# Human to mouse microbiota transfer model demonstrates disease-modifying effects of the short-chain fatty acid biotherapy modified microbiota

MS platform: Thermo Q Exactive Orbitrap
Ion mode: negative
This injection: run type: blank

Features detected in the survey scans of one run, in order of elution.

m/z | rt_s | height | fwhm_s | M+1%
632.7205 | 1324 | 4.7e4 | 21 | 65
395.8203 | 1324 | 3.6e4 | 26 | -
591.7381 | 1324 | 3.2e4 | 39 | -
211.9176 | 1325 | 1.2e5 | 374 | -
489.3035 | 1328 | 4.5e4 | 57 | -
343.8381 | 1328 | 3.9e4 | 77 | -
132.8678 | 1328 | 3.5e4 | 67 | -
449.8022 | 1329 | 3.3e4 | 17 | -
94.9927 | 1330 | 4.7e4 | 38 | -
90.9652 | 1330 | 3.5e4 | 17 | -
426.8122 | 1331 | 4.0e4 | 34 | -
487.3060 | 1332 | 1.3e5 | 53 | -
153.1124 | 1335 | 1.4e5 | 17 | -
488.3085 | 1335 | 3.3e4 | 55 | -
509.7747 | 1337 | 3.4e4 | 11 | -
403.8490 | 1339 | 3.9e4 | 37 | -
384.8256 | 1340 | 3.2e4 | 8 | -
382.8161 | 1341 | 4.1e4 | 33 | -
290.8941 | 1341 | 3.5e4 | 58 | -
502.7901 | 1342 | 3.5e4 | 11 | -
232.9246 | 1342 | 3.3e4 | 166 | -
551.7589 | 1344 | 3.3e4 | 44 | -
380.8200 | 1344 | 3.2e4 | 141 | -
604.7393 | 1347 | 3.7e4 | 7 | -
449.8032 | 1347 | 3.4e4 | 16 | -
389.8457 | 1349 | 3.6e4 | 28 | -
192.9197 | 1351 | 5.1e4 | 193 | -
572.7517 | 1351 | 3.6e4 | 83 | -
483.8001 | 1351 | 3.4e4 | 83 | -
90.9810 | 1354 | 3.3e4 | 20 | -
90.9641 | 1354 | 3.2e4 | 29 | -
94.9926 | 1357 | 5.2e4 | 30 | -
590.7356 | 1359 | 3.9e4 | 20 | -
283.8821 | 1359 | 3.3e4 | 16 | -
310.8525 | 1361 | 4.1e4 | 20 | -
395.8203 | 1362 | 3.2e4 | 30 | -
622.7271 | 1365 | 4.0e4 | 11 | -
401.8376 | 1365 | 3.7e4 | 27 | -
336.8618 | 1366 | 3.9e4 | 35 | -
369.8490 | 1367 | 4.4e4 | 46 | -
614.7358 | 1367 | 3.6e4 | 44 | -
90.9772 | 1368 | 3.3e4 | 13 | -
375.8438 | 1369 | 3.5e4 | 57 | -
541.7617 | 1370 | 3.8e4 | 61 | -
492.7979 | 1370 | 3.5e4 | 5 | -
440.8167 | 1371 | 3.6e4 | 115 | -
489.7909 | 1371 | 3.6e4 | 15 | -
424.8013 | 1371 | 3.4e4 | 61 | -
90.9652 | 1372 | 3.4e4 | 63 | -
284.8965 | 1372 | 3.4e4 | 74 | -
676.7064 | 1375 | 3.7e4 | 12 | -
499.7775 | 1379 | 3.6e4 | 24 | -
519.7700 | 1379 | 3.4e4 | 107 | -
349.8548 | 1380 | 3.4e4 | 22 | -
544.7700 | 1380 | 3.3e4 | 14 | -
509.7737 | 1382 | 3.8e4 | 32 | -
654.7156 | 1385 | 3.3e4 | 32 | -
576.7373 | 1386 | 3.4e4 | 7 | -
152.9269 | 1388 | 6.0e4 | 218 | -
476.7862 | 1388 | 3.4e4 | 38 | -
583.7479 | 1390 | 3.4e4 | 20 | -
90.9801 | 1391 | 4.2e4 | 11 | -
94.9928 | 1392 | 7.1e4 | 56 | -
320.8489 | 1392 | 3.3e4 | 114 | -
311.8489 | 1393 | 3.5e4 | 76 | -
398.8285 | 1397 | 4.2e4 | 61 | -
348.8563 | 1398 | 3.8e4 | 66 | -
386.8369 | 1401 | 3.6e4 | 16 | -
492.7974 | 1401 | 3.6e4 | 25 | -
389.8459 | 1403 | 3.7e4 | 106 | -
409.8251 | 1404 | 3.6e4 | 39 | -
283.8824 | 1405 | 3.3e4 | 82 | -
156.9084 | 1406 | 6.0e4 | 29 | -
336.8616 | 1409 | 3.3e4 | 19 | -
138.9144 | 1412 | 4.6e4 | 378 | -
402.8114 | 1413 | 3.7e4 | 77 | -
498.7776 | 1413 | 3.4e4 | 66 | -
553.7679 | 1413 | 3.3e4 | 54 | -
490.7893 | 1426 | 3.5e4 | 16 | -
90.9654 | 1428 | 3.6e4 | 28 | -
426.8128 | 1428 | 3.2e4 | 22 | -
94.9928 | 1430 | 7.6e4 | 17 | -
522.7780 | 1434 | 3.6e4 | 19 | -
498.7773 | 1435 | 3.5e4 | 11 | -
477.7835 | 1437 | 4.5e4 | 16 | -
90.9779 | 1439 | 3.7e4 | 45 | -
558.7506 | 1441 | 3.4e4 | 37 | -
107.0362 | 1441 | 3.3e4 | 51 | -
90.9768 | 1444 | 3.4e4 | 14 | -
590.7355 | 1448 | 3.5e4 | 11 | -
159.0666 | 1453 | 3.2e4 | 207 | -
411.8367 | 1455 | 3.5e4 | 44 | -
94.9928 | 1456 | 9.6e4 | 26 | -
90.9613 | 1458 | 4.3e4 | 9 | -
317.8821 | 1459 | 3.7e4 | 10 | -
356.8603 | 1462 | 3.5e4 | 9 | -
90.9613 | 1472 | 3.4e4 | 14 | -
94.9927 | 1473 | 9.1e4 | 15 | -
386.8356 | 1473 | 3.3e4 | 47 | -
570.7477 | 1475 | 3.7e4 | 5 | -
295.3781 | 1475 | 3.5e4 | 98 | -
389.8493 | 1479 | 3.4e4 | 10 | -
90.9639 | 1480 | 3.4e4 | 45 | -
416.8160 | 1480 | 3.3e4 | 26 | -
94.9928 | 1485 | 9.3e4 | 20 | -
542.7700 | 1485 | 3.7e4 | 23 | -
498.7782 | 1485 | 3.5e4 | 28 | -
424.8016 | 1492 | 3.7e4 | 66 | -
92.9673 | 1495 | 4.2e4 | 206 | -
461.8107 | 1500 | 3.4e4 | 56 | -
90.9790 | 1501 | 3.8e4 | 37 | -
90.9616 | 1501 | 3.5e4 | 13 | -
94.9928 | 1504 | 9.8e4 | 16 | -
90.9770 | 1505 | 3.7e4 | 28 | -
283.8821 | 1505 | 3.4e4 | 54 | -
262.8888 | 1505 | 3.3e4 | 91 | -
132.0567 | 1506 | 3.6e4 | 111 | -
118.0411 | 1506 | 3.5e4 | 14 | -
389.8450 | 1509 | 3.6e4 | 80 | -
391.8414 | 1512 | 3.9e4 | 39 | -
204.9812 | 1518 | 3.4e4 | 40 | -
328.8619 | 1521 | 3.3e4 | 10 | -
558.7502 | 1524 | 3.3e4 | 39 | -
352.8384 | 1528 | 7.6e4 | 218 | -
353.8342 | 1528 | 3.8e4 | 43 | -
253.8889 | 1529 | 3.3e4 | 72 | -
90.9770 | 1531 | 4.0e4 | 13 | -
90.9656 | 1532 | 3.2e4 | 26 | -
94.9928 | 1533 | 1.0e5 | 24 | -
137.0469 | 1533 | 3.4e4 | 101 | -
90.9649 | 1535 | 3.8e4 | 43 | -
592.7418 | 1536 | 3.4e4 | 21 | -
94.9928 | 1540 | 8.9e4 | 8 | -
149.9625 | 1540 | 6.6e4 | 243 | -
178.9510 | 1541 | 8.5e4 | 373 | -
365.8433 | 1543 | 4.0e4 | 7 | -
316.8670 | 1544 | 3.5e4 | 53 | -
229.8875 | 1544 | 3.3e4 | 124 | -
366.8445 | 1546 | 3.3e4 | 35 | -
477.7832 | 1548 | 4.3e4 | 12 | -
199.9101 | 1549 | 4.9e4 | 42 | -
497.7790 | 1551 | 4.0e4 | 82 | -
522.7757 | 1551 | 3.3e4 | 25 | -
117.0305 | 1551 | 3.3e4 | 55 | -
102.9889 | 1552 | 4.6e4 | 162 | -
317.8818 | 1552 | 3.5e4 | 42 | -
118.9662 | 1553 | 1.3e5 | 206 | -
249.8835 | 1553 | 9.2e4 | 146 | -
90.9648 | 1553 | 4.1e4 | 33 | -
600.7334 | 1553 | 3.3e4 | 22 | -
222.9299 | 1554 | 1.3e5 | 216 | -
442.8256 | 1554 | 3.5e4 | 14 | -
299.8574 | 1555 | 5.0e4 | 64 | -
189.9552 | 1555 | 3.2e4 | 217 | -
230.9111 | 1556 | 6.6e4 | 205 | -
396.8272 | 1556 | 4.7e4 | 106 | -
94.9928 | 1557 | 1.0e5 | 70 | -
238.9070 | 1557 | 8.9e4 | 166 | -
394.8238 | 1557 | 4.9e4 | 56 | -
241.8948 | 1559 | 9.6e4 | 159 | -
253.9026 | 1560 | 5.6e4 | 80 | -
336.8617 | 1560 | 3.6e4 | 34 | -
132.9844 | 1563 | 7.6e4 | 204 | -
580.7431 | 1563 | 3.4e4 | 14 | -
314.8808 | 1564 | 9.4e4 | 318 | -
488.7801 | 1564 | 4.5e4 | 81 | -
303.8770 | 1564 | 3.4e4 | 24 | -
295.3780 | 1565 | 3.9e4 | 81 | -
143.9155 | 1565 | 3.2e4 | 84 | -
402.8120 | 1566 | 3.7e4 | 150 | -
283.8820 | 1566 | 3.5e4 | 84 | -
90.9772 | 1569 | 3.6e4 | 52 | -
348.8568 | 1571 | 3.3e4 | 62 | -
291.8689 | 1573 | 6.1e4 | 83 | -
332.8424 | 1575 | 6.7e4 | 143 | -
204.9324 | 1575 | 6.0e4 | 256 | -
288.9015 | 1575 | 5.3e4 | 104 | -
186.9205 | 1575 | 3.8e4 | 108 | -
406.8161 | 1575 | 3.3e4 | 9 | -
398.8295 | 1575 | 3.2e4 | 24 | -
103.0036 | 1577 | 4.9e4 | 102 | -
282.8695 | 1578 | 1.2e5 | 355 | -
382.8164 | 1578 | 3.8e4 | 56 | -
572.7513 | 1580 | 3.5e4 | 39 | -
491.7887 | 1581 | 3.5e4 | 47 | -
290.8665 | 1582 | 4.2e4 | 97 | -
303.8769 | 1583 | 3.4e4 | 46 | -
269.8798 | 1584 | 4.0e4 | 76 | -
208.9288 | 1584 | 3.2e4 | 40 | -
94.9642 | 1585 | 1.3e5 | 423 | -
366.8435 | 1585 | 4.2e4 | 11 | -
361.8385 | 1585 | 3.4e4 | 88 | -
440.8169 | 1585 | 3.5e4 | 58 | -
141.9662 | 1586 | 4.8e4 | 170 | -
208.9156 | 1590 | 5.4e4 | 16 | -
150.9593 | 1591 | 7.1e4 | 222 | -
592.7443 | 1591 | 3.7e4 | 36 | -
469.7961 | 1593 | 3.4e4 | 56 | -
174.9411 | 1594 | 5.6e4 | 114 | -
90.9647 | 1594 | 4.2e4 | 31 | -
483.8001 | 1594 | 3.5e4 | 40 | -
492.7983 | 1594 | 3.4e4 | 49 | -
296.8840 | 1597 | 1.7e5 | 400 | -
214.9341 | 1598 | 7.2e4 | 388 | -
522.7781 | 1598 | 3.8e4 | 18 | -
405.8207 | 1599 | 6.9e4 | 112 | -
90.9811 | 1599 | 4.1e4 | 33 | -
90.9771 | 1599 | 3.6e4 | 19 | -
254.9262 | 1600 | 6.4e4 | 415 | -
530.7661 | 1600 | 4.5e4 | 77 | -
133.0183 | 1601 | 3.4e4 | 88 | -
439.8164 | 1602 | 4.4e4 | 28 | -
489.7895 | 1602 | 3.8e4 | 25 | -
184.9380 | 1602 | 3.6e4 | 106 | -
200.9330 | 1603 | 6.1e4 | 250 | -
367.8555 | 1603 | 3.7e4 | 15 | -
158.9761 | 1604 | 8.6e4 | 454 | -
594.7437 | 1604 | 3.3e4 | 36 | -
316.8669 | 1605 | 3.6e4 | 41 | -
385.8241 | 1606 | 6.9e4 | 103 | -
274.8813 | 1606 | 5.5e4 | 29 | -
541.7622 | 1606 | 3.3e4 | 115 | -
160.9359 | 1607 | 5.2e4 | 243 | -
294.9034 | 1607 | 3.7e4 | 24 | -
491.7887 | 1607 | 3.6e4 | 27 | -
317.8820 | 1607 | 3.2e4 | 32 | -
272.8879 | 1608 | 4.0e4 | 58 | -
435.7981 | 1608 | 3.6e4 | 54 | -
340.8721 | 1609 | 4.2e4 | 36 | -
380.8486 | 1612 | 5.5e4 | 79 | -
544.7711 | 1612 | 4.4e4 | 11 | -
300.8939 | 1612 | 4.4e4 | 14 | -
503.7957 | 1612 | 3.5e4 | 28 | -
447.8057 | 1613 | 6.5e4 | 11 | 36
591.7369 | 1613 | 3.4e4 | 10 | -
508.7758 | 1614 | 4.2e4 | 75 | -
453.8236 | 1614 | 3.9e4 | 41 | -
367.8553 | 1614 | 3.9e4 | 13 | -
603.7424 | 1614 | 3.6e4 | 10 | -
494.7988 | 1615 | 6.5e4 | 22 | -
442.8258 | 1615 | 3.9e4 | 22 | -
236.9147 | 1615 | 3.2e4 | 16 | -
362.8545 | 1615 | 1.3e5 | 448 | -
196.9358 | 1615 | 9.4e4 | 462 | -
455.7939 | 1615 | 4.7e4 | 84 | -
389.8462 | 1615 | 4.0e4 | 17 | -
550.7609 | 1616 | 4.7e4 | 110 | -
90.9657 | 1616 | 3.7e4 | 17 | -
410.8243 | 1616 | 3.4e4 | 27 | -
433.8267 | 1617 | 4.1e4 | 31 | -
190.9519 | 1617 | 3.4e4 | 120 | -
341.8682 | 1618 | 5.2e4 | 17 | -
375.8433 | 1618 | 3.9e4 | 35 | -
553.7685 | 1618 | 3.6e4 | 44 | -
308.8827 | 1619 | 9.4e4 | 6 | -
92.9755 | 1619 | 3.5e4 | 399 | -
636.7306 | 1619 | 3.4e4 | 13 | -
412.8491 | 1620 | 4.9e4 | 6 | -
461.8107 | 1620 | 4.5e4 | 24 | -
486.8099 | 1620 | 3.7e4 | 9 | -
130.9638 | 1620 | 3.4e4 | 152 | -
350.8682 | 1621 | 7.6e4 | 16 | -
411.8372 | 1621 | 4.8e4 | 13 | -
94.9927 | 1622 | 9.1e4 | 9 | -
280.8732 | 1623 | 4.1e4 | 10 | -
142.9171 | 1624 | 1.7e5 | 14 | -
140.9192 | 1624 | 1.4e5 | 20 | -
165.8944 | 1624 | 4.5e4 | 6 | -
145.9788 | 1624 | 3.5e4 | 61 | -
152.9711 | 1625 | 8.5e4 | 10 | -
110.9344 | 1625 | 3.9e4 | 7 | -
238.1083 | 1625 | 3.6e4 | 28 | -
327.1813 | 1625 | 3.3e4 | 11 | -
112.0039 | 1626 | 1.5e5 | 21 | -
102.0196 | 1626 | 1.1e5 | 32 | -
108.9373 | 1626 | 9.8e4 | 9 | -
139.0148 | 1626 | 8.1e4 | 17 | -
142.0257 | 1626 | 6.6e4 | 14 | -
130.0145 | 1626 | 5.8e4 | 48 | -
180.9262 | 1626 | 5.0e4 | 9 | -
145.9706 | 1626 | 4.1e4 | 8 | -
155.0098 | 1626 | 3.9e4 | 14 | -
88.0039 | 1626 | 3.8e4 | 35 | -
169.0252 | 1626 | 3.6e4 | 14 | -
157.9762 | 1626 | 3.3e4 | 7 | -
96.0090 | 1627 | 1.7e5 | 35 | -
141.0305 | 1627 | 1.6e5 | 16 | -
356.1712 | 1627 | 1.1e5 | 10 | -
115.0148 | 1627 | 1.0e5 | 16 | -
126.0196 | 1627 | 9.0e4 | 19 | -
116.0352 | 1627 | 6.6e4 | 15 | -
101.9807 | 1627 | 6.6e4 | 19 | -
174.9089 | 1627 | 5.6e4 | 8 | -
156.9081 | 1627 | 5.4e4 | 8 | -
329.1526 | 1627 | 4.8e4 | 8 | -
119.0350 | 1627 | 4.7e4 | 10 | -
136.0153 | 1627 | 4.5e4 | 14 | -
149.0606 | 1627 | 3.7e4 | 5 | -
244.9607 | 1627 | 3.7e4 | 6 | -
385.2337 | 1627 | 3.5e4 | 11 | -
228.9149 | 1627 | 3.3e4 | 10 | -
182.9228 | 1627 | 3.2e4 | 6 | -
101.0243 | 1628 | 1.5e5 | 63 | -
190.8945 | 1628 | 1.3e5 | 7 | -
153.0306 | 1628 | 7.5e4 | 42 | -
192.1154 | 1628 | 7.0e4 | 9 | -
391.9078 | 1628 | 5.9e4 | 8 | -
144.0301 | 1628 | 5.7e4 | 57 | -
92.9279 | 1628 | 5.0e4 | 5 | -
87.0198 | 1628 | 4.2e4 | 7 | -
161.0122 | 1628 | 3.9e4 | 8 | -
197.8078 | 1629 | 1.7e5 | 5 | -
255.8219 | 1629 | 1.5e5 | 5 | -
236.9528 | 1629 | 1.5e5 | 10 | -
195.8108 | 1629 | 1.5e5 | 5 | -
257.8191 | 1629 | 1.4e5 | 4 | -
288.9088 | 1629 | 1.3e5 | 8 | -
209.9339 | 1629 | 1.1e5 | 8 | -
118.9516 | 1629 | 1.0e5 | 8 | -
119.9469 | 1629 | 9.1e4 | 9 | -
130.9571 | 1629 | 6.9e4 | 7 | -
199.8049 | 1629 | 6.1e4 | 4 | -
160.0403 | 1629 | 6.1e4 | 13 | -
227.1653 | 1629 | 6.0e4 | 10 | -
115.0036 | 1629 | 5.5e4 | 12 | -
338.8926 | 1629 | 5.4e4 | 7 | -
211.9311 | 1629 | 5.0e4 | 7 | -
117.0304 | 1629 | 4.8e4 | 10 | -
364.8891 | 1629 | 4.6e4 | 4 | -
259.8158 | 1629 | 4.4e4 | 4 | -
220.1789 | 1629 | 4.1e4 | 7 | -
140.9335 | 1629 | 4.1e4 | 8 | -
224.1651 | 1629 | 4.0e4 | 6 | -
141.0193 | 1629 | 3.9e4 | 8 | -
412.8731 | 1630 | 1.7e5 | 5 | -
206.7891 | 1630 | 1.7e5 | 5 | -
294.1346 | 1630 | 1.6e5 | 8 | -
132.8677 | 1630 | 1.3e5 | 9 | -
237.9498 | 1630 | 1.3e5 | 10 | -
134.8652 | 1630 | 1.2e5 | 8 | -
128.0352 | 1630 | 1.2e5 | 111 | -
277.1444 | 1630 | 1.2e5 | 8 | -
204.7914 | 1630 | 1.1e5 | 5 | -
292.8912 | 1630 | 1.1e5 | 7 | -
138.9704 | 1630 | 8.5e4 | 10 | -
168.0415 | 1630 | 8.5e4 | 15 | -
122.0247 | 1630 | 7.9e4 | 17 | -
106.9436 | 1630 | 7.6e4 | 7 | -
377.1374 | 1630 | 7.5e4 | 9 | -
297.8227 | 1630 | 7.2e4 | 4 | -
170.0569 | 1630 | 7.0e4 | 13 | -
233.9237 | 1630 | 7.0e4 | 6 | -
129.0669 | 1630 | 6.6e4 | 10 | -
141.8680 | 1630 | 6.0e4 | 4 | -
130.0508 | 1630 | 5.7e4 | 12 | -
118.0509 | 1630 | 5.6e4 | 8 | -
188.9655 | 1630 | 5.4e4 | 11 | -
167.9831 | 1630 | 5.4e4 | 12 | -
328.1552 | 1630 | 5.0e4 | 8 | -
136.8626 | 1630 | 4.9e4 | 9 | -
96.0453 | 1630 | 4.9e4 | 10 | -
127.0400 | 1630 | 4.8e4 | 11 | -
234.9213 | 1630 | 4.8e4 | 6 | -
90.0195 | 1630 | 4.6e4 | 22 | -
165.0556 | 1630 | 4.6e4 | 20 | -
97.0042 | 1630 | 4.5e4 | 14 | -
184.9941 | 1630 | 4.5e4 | 9 | -
214.9136 | 1630 | 4.0e4 | 8 | -
242.1760 | 1630 | 3.6e4 | 8 | -
173.9573 | 1631 | 1.7e5 | 10 | -
119.0250 | 1631 | 1.5e5 | 14 | -
86.0246 | 1631 | 1.5e5 | 13 | -
126.0308 | 1631 | 1.5e5 | 12 | -
209.9488 | 1631 | 1.4e5 | 7 | -
126.0559 | 1631 | 1.3e5 | 16 | -
127.9782 | 1631 | 1.3e5 | 7 | -
174.9544 | 1631 | 1.3e5 | 11 | -
101.0355 | 1631 | 1.3e5 | 11 | -
170.9968 | 1631 | 1.2e5 | 12 | -
110.0247 | 1631 | 1.2e5 | 18 | -
150.0308 | 1631 | 1.2e5 | 20 | -
129.0305 | 1631 | 1.2e5 | 17 | -
143.0461 | 1631 | 1.1e5 | 12 | -
116.0716 | 1631 | 1.1e5 | 23 | -
193.0729 | 1631 | 1.0e5 | 13 | -
127.0148 | 1631 | 9.4e4 | 28 | -
246.0571 | 1631 | 8.9e4 | 7 | -
165.0668 | 1631 | 8.4e4 | 7 | -
142.0508 | 1631 | 8.3e4 | 25 | -
271.0612 | 1631 | 8.3e4 | 7 | -
233.8080 | 1631 | 8.2e4 | 5 | -
414.8732 | 1631 | 7.9e4 | 6 | -
214.9264 | 1631 | 7.6e4 | 9 | -
178.8150 | 1631 | 7.6e4 | 7 | -
87.0086 | 1631 | 7.5e4 | 38 | -
180.0414 | 1631 | 7.4e4 | 20 | -
94.0046 | 1631 | 7.2e4 | 14 | -
153.0669 | 1631 | 7.2e4 | 10 | -
182.0569 | 1631 | 7.0e4 | 15 | -
185.1546 | 1631 | 6.8e4 | 16 | -
